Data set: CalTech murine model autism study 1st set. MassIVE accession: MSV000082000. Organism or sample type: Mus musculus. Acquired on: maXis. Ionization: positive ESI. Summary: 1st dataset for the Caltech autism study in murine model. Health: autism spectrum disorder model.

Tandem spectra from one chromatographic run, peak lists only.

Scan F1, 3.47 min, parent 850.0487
807.9998 100
809.0007 50
850.0416 42
675.9669 30
563.9722 16
611.6597 10
235.0850 8
636.8478 8
808.4902 8
364.9784 7
533.1982 7
750.9423 7
543.9683 7
226.9165 6

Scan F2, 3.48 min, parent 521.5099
498.4926 100
507.4966 52
508.0251 20
499.0041 20
395.4870 17
498.9725 14
127.0839 13
234.0470 13
408.9459 12
451.2405 12
510.0103 12
318.1357 12
418.5066 12
511.0073 12

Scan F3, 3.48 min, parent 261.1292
261.1280 100
158.9946 47
98.9744 46
195.0218 20
177.0051 16
158.0168 9
116.9863 9
219.0169 9
216.9789 8
224.9836 8
196.0197 7
129.0556 7
233.9699 7
140.0000 7

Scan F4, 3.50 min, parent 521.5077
498.4890 100
507.4975 96
318.1237 36
518.9973 24
442.4864 21
507.4537 15
509.9996 15
455.9240 13
178.2277 13
395.9897 13
477.4833 12
334.0314 12
451.4799 12
499.5055 12

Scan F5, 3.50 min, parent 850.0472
807.9996 100
850.0538 53
808.9977 17
807.9426 10
275.9614 10
180.0278 8
675.9885 8
797.2068 8
635.9874 8
543.9694 6
668.5098 6
466.3079 6
735.7913 6
432.9973 6

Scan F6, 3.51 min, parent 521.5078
498.4886 100
507.4996 85
489.4801 44
498.9858 35
478.8650 32
510.5285 26
318.1241 21
377.4468 18
507.9872 17
254.9725 16
317.1141 15
384.2738 15
507.5802 15
266.8570 15

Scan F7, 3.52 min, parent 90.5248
87.0032 100
77.9990 24
79.0148 15
88.0245 4

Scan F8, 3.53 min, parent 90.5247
87.0025 100
77.9985 29
87.5011 15

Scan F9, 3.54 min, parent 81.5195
79.0157 100
76.5126 34
78.9997 24

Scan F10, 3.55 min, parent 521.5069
498.4947 100
507.5001 42
498.9907 21
507.9991 17
311.1431 10
236.9719 10
465.8651 10
269.9446 9
489.4822 9
498.9000 8
403.1428 8
351.8577 8
462.8180 8
482.0953 8

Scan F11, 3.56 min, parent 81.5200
79.0174 100
76.5071 12

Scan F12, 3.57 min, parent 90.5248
87.0032 100
77.9986 25
82.9778 4

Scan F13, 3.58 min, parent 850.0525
808.0032 100
850.0521 53
808.9982 16
675.9848 11
563.9568 9
299.9254 8
810.0015 7
341.9727 7
636.9465 7
654.6777 7
379.4242 7
541.3533 7
766.4338 7
807.9244 7

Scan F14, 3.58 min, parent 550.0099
526.9943 100
525.9921 44
115.9597 36
527.4919 35
526.4886 25
482.0029 20
440.5211 19
472.9557 18
268.0016 16
268.8943 15
159.0139 14
282.9490 14
517.9985 14
507.5020 13

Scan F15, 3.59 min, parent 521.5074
498.4925 100
507.4983 87
395.4810 45
498.9881 31
319.9318 21
428.7086 16
479.1278 16
508.0158 16
131.9532 15
316.9620 13
498.7677 13
116.0664 12
229.9153 12
245.9469 12

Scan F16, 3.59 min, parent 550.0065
526.9927 100
115.9578 60
531.5106 48
519.5096 38
395.4831 28
468.0760 23
494.9812 23
527.5123 21
540.5106 21
532.9969 18
352.0594 16
415.1555 16
435.8330 16
526.5137 16

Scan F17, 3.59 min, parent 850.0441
807.9974 100
850.0541 45
675.9816 18
809.0009 18
299.8262 13
548.7329 12
655.9663 12
684.9179 9
452.9503 9
486.9703 9
746.8257 9
448.4498 9
608.3708 8
774.3699 8

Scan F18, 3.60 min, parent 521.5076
498.4916 100
507.4972 52
519.0029 20
499.0002 15
350.3421 13
507.9769 12
510.0111 11
508.4904 11
509.6950 11
517.4911 10
509.9780 10
359.0436 10
427.9123 10
395.4801 9

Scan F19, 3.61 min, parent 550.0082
526.9922 100
531.5072 52
526.0012 43
527.4944 39
538.5009 36
540.5028 31
526.5047 28
133.9669 27
528.9770 26
529.0120 23
547.1891 16
488.8800 16
543.2552 15
100.9384 14

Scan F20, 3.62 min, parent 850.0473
807.9963 100
850.0370 37
808.9998 17
809.0442 9
675.9669 8
430.6579 8
353.1938 6
638.4449 6
210.9166 6
543.9694 6
189.8859 6
700.7715 6
710.0517 6
737.8861 6

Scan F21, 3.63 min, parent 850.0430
808.0003 100
850.0490 55
809.0055 38
807.9333 10
227.1295 8
820.6084 7
308.9521 7
691.9509 7
843.0583 7
173.9931 6
545.9600 6
676.0087 6
691.1315 6
603.7643 6

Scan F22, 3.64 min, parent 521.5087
507.4986 100
498.4924 74
509.9859 21
248.9929 13
385.8924 13
424.4779 12
498.8593 12
519.0258 12
168.9784 11
177.0302 11
479.1999 11
492.2264 11
320.9144 11
390.3141 11

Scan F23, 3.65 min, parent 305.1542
305.1562 100
174.9875 12
111.1159 11
243.0472 9
225.9597 9
173.0435 9
199.0601 9
215.0089 8
262.0487 8
229.0504 7
235.9877 7
247.0289 7
263.0645 7
132.0862 6

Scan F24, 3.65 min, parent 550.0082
526.9955 100
527.4918 63
519.4999 27
115.9617 26
296.0636 23
531.5134 23
540.5153 22
275.9357 19
539.0010 19
538.5093 18
405.1890 17
525.9671 16
338.9755 14
356.3964 13

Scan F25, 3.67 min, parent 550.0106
526.9894 100
136.0636 22
133.9657 21
527.4835 20
115.9554 19
531.5074 19
532.0114 19
526.5101 17
185.1312 16
257.0967 16
321.9295 16
526.0062 15
212.9148 14
536.9986 14

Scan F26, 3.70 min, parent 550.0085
526.9930 100
531.5099 38
133.9689 31
526.5116 24
547.2595 21
508.9999 20
526.9020 18
354.4054 15
115.9538 15
527.4761 15
159.0112 15
127.0842 14
417.1008 14
332.0067 13

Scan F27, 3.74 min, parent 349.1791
349.1833 100
255.9047 13
263.0634 10
246.0149 10
235.0339 9
313.1518 9
237.0187 9
129.1034 8
183.9756 8
214.9966 8
347.1853 8
194.9888 7
113.1296 7
198.9623 7

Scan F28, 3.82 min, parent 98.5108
87.0032 100
88.0033 28
77.9961 17
85.0205 13
96.0059 11
81.9603 11

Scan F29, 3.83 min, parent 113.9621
113.9613 100
90.9486 47

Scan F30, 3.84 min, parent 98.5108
87.0033 100
77.9982 37
86.0062 35

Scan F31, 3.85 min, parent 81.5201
79.0167 100
76.5141 31
78.8115 17
75.0101 14

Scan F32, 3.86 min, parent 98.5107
87.0035 100
96.0063 32

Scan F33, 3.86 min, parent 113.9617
113.9627 100
100.9403 28
90.0015 11
90.9488 9
94.0087 8
99.9437 7
108.9557 6

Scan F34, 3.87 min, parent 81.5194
79.0174 100
76.5139 25
80.0180 17

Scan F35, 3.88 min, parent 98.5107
87.0035 100
77.9980 87
96.0089 50
95.9097 23
96.0704 23

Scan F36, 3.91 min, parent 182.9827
141.9575 100
97.9676 39
140.9617 32
159.9675 31
158.9749 26
138.9741 17
151.9965 17
164.0599 12
113.9646 11
166.8520 11
179.0002 10
91.9269 10
161.9759 10
142.0486 10

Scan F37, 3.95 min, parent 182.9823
141.9570 100
159.9706 49
97.9659 39
172.0687 19
165.0209 18
101.9506 16
116.9769 16
158.0096 15
171.8678 15
140.9809 14
160.0465 14
83.0220 13
144.0179 13
158.9729 13

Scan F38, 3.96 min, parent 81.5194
79.0177 100
76.5128 17

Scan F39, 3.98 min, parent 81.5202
79.0163 100
76.5145 81
75.0090 10

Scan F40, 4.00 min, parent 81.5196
79.0174 100
76.5154 15
81.5207 15

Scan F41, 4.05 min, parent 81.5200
79.0180 100
76.5142 31

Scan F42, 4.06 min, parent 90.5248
87.0029 100
88.0216 47
77.9974 31
88.0020 28
79.0168 22
78.9966 7

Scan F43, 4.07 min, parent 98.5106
96.0082 100
77.9993 46
87.0014 39
88.0049 30

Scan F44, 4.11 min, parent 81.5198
79.0171 100
76.5141 24

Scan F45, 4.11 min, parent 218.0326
177.0072 100
98.9713 72
195.0227 70
158.9927 62
189.0511 51
218.0332 42
156.0226 40
214.9991 34
174.9756 33
196.0343 33
176.9616 27
194.9379 25
210.9568 24
156.9742 23

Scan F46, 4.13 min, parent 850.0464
808.0018 100
850.0459 36
675.9742 12
808.9969 10
676.9772 9
389.0740 7
245.9406 7
543.9708 6
472.9416 5
173.9912 5
599.9480 5
752.8456 5
761.7745 5
843.5081 5

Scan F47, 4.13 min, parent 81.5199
79.0167 100
76.5154 24
74.9747 18

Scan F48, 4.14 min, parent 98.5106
87.0026 100
82.9999 18
77.9973 15
96.0105 14
90.9445 14

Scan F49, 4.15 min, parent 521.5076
498.4941 100
508.0004 40
507.4993 38
509.9985 21
507.4559 15
498.9884 11
475.5756 10
436.9707 9
403.9899 9
444.8618 9
387.4265 9
259.9325 8
438.0571 8
453.9691 8

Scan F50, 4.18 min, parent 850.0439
807.9961 100
850.0446 59
809.0116 29
675.9738 12
810.0009 11
659.9720 11
383.9998 9
367.7835 8
577.8342 8
230.1520 7
191.0914 7
433.8693 7
481.0226 7
740.9227 7

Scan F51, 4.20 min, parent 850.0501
808.0007 100
850.0480 54
808.9957 9
543.9482 8
692.4250 7
590.9482 7
563.9689 6
676.9773 6
675.9842 5
606.2826 5
667.0686 5
210.9309 5
789.6172 5
129.0978 5

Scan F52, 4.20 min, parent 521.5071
498.4953 100
507.5048 53
451.4942 28
509.9951 18
498.9969 15
395.4847 15
489.4957 14
499.4881 13
500.9956 12
414.4782 9
216.8968 9
436.9236 9
442.0850 9
311.9658 8

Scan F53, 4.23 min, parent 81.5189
79.0167 100
76.5147 12
79.0551 9
78.8881 6

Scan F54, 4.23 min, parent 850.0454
807.9965 100
809.0215 29
850.0575 27
637.5051 8
675.9766 8
523.9700 7
753.8449 6
635.9609 6
825.1990 6
436.9467 6
477.7948 6
700.7719 6
245.9380 6
135.0198 5

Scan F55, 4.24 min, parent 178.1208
178.1224 100
156.0055 22
132.9598 15
119.0411 14
145.0303 14
91.0535 12
150.9747 12
98.9796 10
144.0967 10
149.0612 9
119.0841 8
134.0321 8
129.9739 7
161.0099 7

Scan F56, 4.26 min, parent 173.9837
132.0002 100
143.0162 60
132.9541 55
155.9766 52
173.9870 52
133.9536 50
150.0133 50
149.9351 47
133.9237 42
162.0297 42
115.9593 37
142.9464 33
131.9629 32
118.9087 30

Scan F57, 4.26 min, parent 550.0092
526.9993 100
527.5078 33
115.9610 29
531.5016 29
315.3362 16
520.0013 16
526.5060 16
217.0567 14
294.9037 13
507.4904 13
157.0978 12
129.0999 12
320.9620 12
453.9503 11

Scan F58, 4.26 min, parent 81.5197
79.0164 100
79.5188 11
75.0071 9

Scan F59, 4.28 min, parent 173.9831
149.9384 100
155.9705 90
150.9683 84
132.9299 65
147.0179 57
92.9482 55
105.0344 55
114.9684 51
150.0106 51
122.0156 49
150.9454 49
131.9185 47
159.9545 45
147.1145 39

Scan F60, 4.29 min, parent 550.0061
526.9910 100
531.5042 55
519.5039 35
527.9987 31
133.9681 21
526.5192 21
538.4919 20
166.9331 18
478.9807 16
517.9833 15
423.0689 14
540.5083 14
532.0038 13
184.0986 12

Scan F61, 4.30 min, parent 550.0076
526.9987 100
527.4912 78
526.5018 72
115.9600 62
133.9693 28
538.0026 25
395.4658 18
527.9941 18
499.2796 18
451.4852 16
453.9316 15
442.4904 15
120.9964 15
532.5141 15

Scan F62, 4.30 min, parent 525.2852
525.2856 100
500.4849 27
476.0048 13
476.4891 10
324.8867 9
330.0653 8
367.1196 8
262.7835 7
395.4859 7
86.0921 7
178.0590 7
504.2642 7
290.8802 6
463.0662 6

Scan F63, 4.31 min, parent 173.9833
142.9545 100
150.0457 74
132.9642 65
130.9626 51
90.9020 49
152.0480 45
150.0160 43
130.9925 42
155.9451 38
167.9693 35
132.9280 33
131.9332 32
131.9926 30
151.0026 29

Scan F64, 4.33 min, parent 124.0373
124.0376 100
113.9634 13
79.0517 4
122.0168 3
100.0338 2
111.9931 2
78.0340 1
84.9432 1

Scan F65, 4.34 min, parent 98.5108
87.0026 100
77.9988 32
82.9949 30

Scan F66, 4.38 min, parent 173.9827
131.9291 100
155.9727 72
172.0392 49
132.9589 39
122.0070 36
150.9926 36
161.0268 35
133.0083 32
148.9981 29
150.9688 29
150.0203 27
159.0451 27
132.9785 26
153.0248 25

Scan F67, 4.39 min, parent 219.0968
219.0953 100
177.0095 22
158.9924 17
176.9535 11
98.9749 10
105.0434 9
159.0822 9
166.9967 9
116.9846 8
100.9896 8
213.0091 8
158.9578 6
200.9729 5
174.0031 5

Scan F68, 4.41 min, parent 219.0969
219.0985 100
116.9825 40
137.0121 17
160.9930 16
177.0034 16
158.9862 13
159.0095 13
136.9640 12
193.0352 11
98.9748 10
131.0002 10
215.0275 10
159.0852 10
203.0415 9

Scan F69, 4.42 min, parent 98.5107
77.9980 100
96.0072 92
87.0008 77
95.0093 41
88.9497 34
82.9934 14

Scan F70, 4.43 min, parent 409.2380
409.2349 100
129.1004 21
120.0794 19
86.0964 16
245.1238 13
110.0701 12
347.2230 12
286.9854 9
407.1672 9
327.1794 8
340.7016 8
301.9681 7
296.9657 7
371.8792 7

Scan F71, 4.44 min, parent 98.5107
87.0032 100
77.9979 77
88.0078 43
82.9943 34
95.0096 30
97.0078 27
96.0088 24

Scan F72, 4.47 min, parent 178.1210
178.1192 100
119.0472 13
137.0305 9
116.9806 8
99.9766 8
165.9645 7
98.9747 7
130.9995 6
145.0638 6
107.0814 5
149.0240 5
170.0896 5
171.0104 5
117.0731 5

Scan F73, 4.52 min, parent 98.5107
87.0039 100
90.0063 44
78.0002 42
94.9896 37
96.0076 37

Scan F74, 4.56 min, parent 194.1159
194.1149 100
135.0424 21
143.0827 11
79.8755 9
174.0404 9
139.0042 9
117.9954 8
151.9514 8
168.9446 8
96.0032 8
111.9824 8
119.0133 7
98.9749 7
115.9538 7

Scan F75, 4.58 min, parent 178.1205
178.1211 100
159.0100 19
119.0466 15
156.0087 15
140.0088 13
98.9749 9
167.1442 7
169.0140 7
163.1278 7
141.8661 5

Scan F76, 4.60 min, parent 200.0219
98.9730 100
158.0081 30
139.9991 27
159.0012 25
195.0137 24
159.9455 23
177.0057 22
116.9846 13
157.9506 13
141.9513 12
131.9916 11
123.0756 9
177.0680 7
117.9493 7

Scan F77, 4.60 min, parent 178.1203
178.1224 100
176.0139 14
119.0481 13
100.9881 11
117.9920 11
160.9710 9
132.0006 9
153.0081 8
98.9774 8
97.9906 7
102.9707 7
136.9635 7
134.0936 7
133.0323 6

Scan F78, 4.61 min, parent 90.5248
87.0024 100
77.9980 32
88.0213 22
88.0041 20
79.0165 18
82.9960 7

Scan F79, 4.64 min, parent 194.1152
194.1151 100
153.9773 18
121.0492 12
159.0369 11
132.9541 11
135.0322 10
167.9962 10
97.9917 9
153.1661 9
170.9525 7
106.9639 7
175.1476 6
151.9958 5

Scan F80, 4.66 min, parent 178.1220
178.1189 100
119.0483 25
159.9725 16
161.0913 14
117.9851 10
95.0869 6

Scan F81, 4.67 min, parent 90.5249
87.0029 100
77.9991 28
79.0147 19
80.0109 13
77.9843 10
82.9979 7

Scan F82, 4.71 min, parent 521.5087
498.4964 100
507.4972 75
498.9941 42
507.9919 20
509.9982 17
489.4900 12
498.7235 11
466.3058 9
505.4078 8
382.9626 8
476.0033 8
305.9402 7
232.9225 7
140.1470 7

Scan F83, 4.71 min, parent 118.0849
118.0850 100
76.0111 10
115.0513 5

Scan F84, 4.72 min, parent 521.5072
498.4923 100
507.4983 42
489.4827 40
510.0168 31
498.9930 28
499.9504 12
386.4764 11
429.8340 11
395.4845 10
508.0078 10
219.9417 9
191.0760 8
518.9933 8
395.9941 8

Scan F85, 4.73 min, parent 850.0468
808.0074 100
850.0482 50
809.0079 46
675.9738 15
298.9032 14
726.8029 13
215.1352 11
563.9601 10
201.1336 10
361.3117 9
515.1985 9
597.4710 9
277.9554 9
584.9818 8

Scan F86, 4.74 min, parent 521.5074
498.4942 100
507.4938 67
489.4912 29
498.9890 18
508.0039 17
509.9964 13
433.4796 13
507.4578 12
502.9874 9
383.9706 8
480.4733 8
445.6955 8
498.5593 8
285.1299 7

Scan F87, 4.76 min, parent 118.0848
118.0844 100
98.0176 8
86.0019 7

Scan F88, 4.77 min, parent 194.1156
194.1172 100
135.0433 36
108.9585 16
181.0673 13
89.0581 9
171.9922 9
176.9712 8
171.9616 8
99.9803 8
129.9892 8
172.0744 8
133.0880 8
136.0467 8
154.0392 7

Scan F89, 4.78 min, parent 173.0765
173.0781 100
149.9377 34
131.9280 26
151.9373 18
149.0000 17
155.9714 17
131.0184 15
140.9958 13
88.0179 12
132.9532 11
113.0614 11
128.0562 11
132.0006 8
143.9941 8

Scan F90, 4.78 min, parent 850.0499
807.9947 100
850.0493 52
808.9904 24
675.9771 12
599.9544 11
563.9628 11
763.7932 8
254.9429 8
460.2211 7
710.3270 7
411.9441 7
422.2262 7
571.5889 7
226.9115 7

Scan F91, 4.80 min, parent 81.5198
79.0182 100
78.8284 11
